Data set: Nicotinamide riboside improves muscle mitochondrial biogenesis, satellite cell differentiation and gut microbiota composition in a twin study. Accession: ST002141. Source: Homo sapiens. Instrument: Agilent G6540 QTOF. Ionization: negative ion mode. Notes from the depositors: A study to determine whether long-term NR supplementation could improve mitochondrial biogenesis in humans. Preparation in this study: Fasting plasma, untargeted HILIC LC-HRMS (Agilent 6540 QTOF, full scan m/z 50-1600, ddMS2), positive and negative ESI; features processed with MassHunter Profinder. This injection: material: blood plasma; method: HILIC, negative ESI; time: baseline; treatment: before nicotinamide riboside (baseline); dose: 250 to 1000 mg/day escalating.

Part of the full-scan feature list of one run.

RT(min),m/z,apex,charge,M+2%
8.92,486.996,8.0e2,-,-
8.95,305.000,8.9e2,-,-
8.95,294.987,8.1e2,-,-
8.96,468.997,8.6e2,-,-
8.97,484.995,9.5e2,-,-
8.98,450.996,9.1e2,-,-
9.01,356.998,1.1e3,-,-
9.01,350.993,1.1e3,-,-
9.01,452.994,8.6e2,-,-
9.02,318.986,9.8e2,-,-
9.02,505.000,8.4e2,-,-
9.03,511.000,8.3e2,-,-
9.04,308.998,1.2e3,-,-
9.04,436.996,8.4e2,-,-
9.04,456.994,8.0e2,-,-
9.06,268.987,9.5e2,-,-
9.07,360.993,8.8e2,-,-
9.07,570.996,8.2e2,-,-
9.08,322.994,9.5e2,-,-
9.09,294.985,1.0e3,-,-
9.11,374.990,1.3e3,-,-
9.11,440.996,9.5e2,-,-
9.11,529.000,9.2e2,-,-
9.11,574.996,8.1e2,-,-
9.12,472.998,8.4e2,-,-
9.12,695.001,8.1e2,-,-
9.13,422.996,8.8e2,-,-
9.13,382.999,8.5e2,-,-
9.14,578.992,8.6e2,-,-
9.15,390.998,1.0e3,-,-
9.15,370.996,8.0e2,-,-
9.18,339.001,1.1e3,-,-
9.18,408.994,9.2e2,-,-
9.18,452.998,8.3e2,-,-
9.18,467.001,8.3e2,-,-
9.19,522.997,1.0e3,-,-
9.19,244.987,9.7e2,-,-
9.19,490.992,9.0e2,-,-
9.19,515.000,8.7e2,-,-
9.19,226.994,8.1e2,-,-
9.20,300.993,1.1e3,-,-
9.20,614.998,9.3e2,-,-
9.22,551.007,9.3e2,-,-
9.22,450.992,8.5e2,-,-
9.22,500.995,8.4e2,-,-
9.22,454.998,8.3e2,-,-
9.23,370.999,7.9e2,-,-
9.24,396.993,8.6e2,-,-
9.26,358.995,8.9e2,-,-
9.27,368.989,9.1e2,-,-
9.28,259.001,8.9e2,-,-
9.28,637.005,8.7e2,-,-
9.29,338.992,8.4e2,-,-
9.29,296.999,8.1e2,-,-
9.29,678.996,8.0e2,-,-
9.30,554.995,8.1e2,-,-
9.31,302.990,9.9e2,-,-
9.31,352.999,8.2e2,-,-
9.32,653.001,9.4e2,-,-
9.32,464.998,9.4e2,-,-
9.32,400.996,9.1e2,-,-
9.33,314.990,1.2e3,-,-
9.33,306.998,8.3e2,-,-
9.33,404.997,8.1e2,-,-
9.33,418.994,7.9e2,-,-
9.34,801.001,8.0e2,-,-
9.35,428.997,9.8e2,-,-
9.35,452.996,8.3e2,-,-
9.37,309.000,8.1e2,-,-
9.37,230.987,7.9e2,-,-
9.38,468.995,8.2e2,-,-
9.38,284.995,8.1e2,-,-
9.39,400.990,9.1e2,-,-
9.39,677.005,8.6e2,-,-
9.39,476.993,8.2e2,-,-
9.40,382.995,9.3e2,-,-
9.40,341.002,9.2e2,-,-
9.40,318.985,8.7e2,-,-
9.40,516.996,8.2e2,-,-
9.40,362.993,8.0e2,-,-
9.41,1033.989,1.1e3,-,-
9.42,496.998,8.5e2,-,-
9.42,450.998,8.2e2,-,-
9.43,402.997,9.8e2,-,-
9.43,437.000,8.1e2,-,-
9.44,434.997,8.2e2,-,-
9.46,386.990,8.5e2,-,-
9.46,339.005,8.4e2,-,-
9.46,783.005,8.2e2,-,-
9.46,570.999,8.0e2,-,-
9.47,376.988,9.6e2,-,-
9.47,318.983,9.2e2,-,-
9.48,522.996,9.9e2,-,-
9.48,390.997,9.3e2,-,-
9.49,378.996,8.0e2,-,-
9.49,604.994,7.9e2,-,-
9.50,346.993,8.4e2,-,-
9.50,623.003,8.4e2,-,-
9.50,352.997,8.0e2,-,-
9.51,440.996,9.1e2,-,-
9.51,516.994,8.2e2,-,-
9.51,587.000,7.9e2,-,-
9.53,358.994,1.2e3,-,-
9.53,376.997,1.0e3,-,-
9.53,350.991,9.2e2,-,-
9.53,296.996,8.0e2,-,-
9.55,598.997,8.3e2,-,-
9.56,357.000,8.8e2,-,-
9.56,436.992,8.6e2,-,-
9.56,258.999,8.2e2,-,-
9.56,528.997,8.1e2,-,-
9.56,368.992,7.9e2,-,-
9.57,452.988,8.1e2,-,-
9.58,274.994,8.0e2,-,-
9.61,438.995,8.1e2,-,-
9.62,458.991,7.9e2,-,-
9.63,384.991,8.2e2,-,-
9.64,468.993,8.7e2,-,-
9.64,338.994,8.6e2,-,-
9.65,342.991,9.0e2,-,-
9.65,536.999,8.0e2,-,-
9.66,318.987,9.7e2,-,-
9.66,372.991,7.9e2,-,-
9.67,511.005,7.9e2,-,-
9.68,512.997,7.9e2,-,-
9.69,432.996,9.4e2,-,-
9.69,478.996,7.9e2,-,-
9.71,424.991,1.2e3,-,-
9.71,450.991,8.8e2,-,-
9.71,344.986,8.6e2,-,-
9.73,473.003,8.2e2,-,-
9.77,324.992,1.1e3,-,-
9.77,314.990,9.1e2,-,-
9.77,434.993,8.3e2,-,-
9.78,482.994,8.5e2,-,-
9.78,406.992,8.4e2,-,-
9.78,456.995,8.2e2,-,-
9.79,356.995,1.2e3,-,-
9.79,515.001,8.2e2,-,-
9.80,452.997,9.7e2,-,-
9.80,474.989,8.7e2,-,-
9.80,256.986,8.4e2,-,-
9.80,471.000,8.2e2,-,-
9.82,490.995,1.1e3,-,-
9.82,418.996,7.9e2,-,-
9.83,391.000,1.0e3,-,-
9.83,629.000,8.5e2,-,-
9.84,454.997,8.6e2,-,-
9.86,320.998,8.2e2,-,-
9.86,697.002,8.0e2,-,-
9.87,458.990,8.0e2,-,-
9.87,575.002,8.0e2,-,-
9.93,344.981,8.2e2,-,-
9.93,529.000,8.1e2,-,-
9.94,350.990,8.6e2,-,-
9.95,518.995,8.5e2,-,-
9.96,406.997,9.0e2,-,-
9.97,527.005,8.1e2,-,-
9.98,438.997,8.7e2,-,-
9.99,356.994,1.1e3,-,-
9.99,735.008,8.4e2,-,-
9.99,346.991,8.1e2,-,-
10.00,262.995,9.5e2,-,-
10.00,616.994,8.5e2,-,-
10.01,406.992,9.7e2,-,-
10.02,417.000,9.0e2,-,-
10.02,302.989,9.0e2,-,-
10.02,450.996,8.2e2,-,-
10.02,336.994,8.1e2,-,-
10.03,400.990,8.9e2,-,-
10.04,424.991,9.8e2,-,-
10.04,440.998,8.6e2,-,-
10.04,344.989,8.3e2,-,-
10.05,218.989,1.0e3,-,-
10.05,372.996,8.9e2,-,-
10.06,113.988,7.9e2,-,-
10.06,338.999,7.9e2,-,-
10.08,422.997,9.3e2,-,-
10.08,599.003,8.6e2,-,-
10.09,587.001,8.6e2,-,-
10.09,604.998,8.3e2,-,-
10.10,358.997,9.0e2,-,-
10.10,491.000,8.7e2,-,-
10.10,642.999,8.2e2,-,-
10.10,482.995,8.2e2,-,-
10.10,386.992,7.9e2,-,-
10.11,396.997,8.8e2,-,-
10.11,341.002,8.2e2,-,-
10.12,424.988,1.0e3,-,-
10.12,332.998,9.9e2,-,-
10.12,376.996,8.0e2,-,-
10.13,569.002,8.1e2,-,-
10.15,180.988,9.0e2,-,-
10.15,504.999,8.8e2,-,-
10.15,400.994,8.8e2,-,-
10.15,544.995,8.6e2,-,-
10.19,318.993,8.3e2,-,-
10.20,456.999,1.1e3,-,-
10.20,376.988,1.0e3,-,-
10.20,306.997,8.4e2,-,-
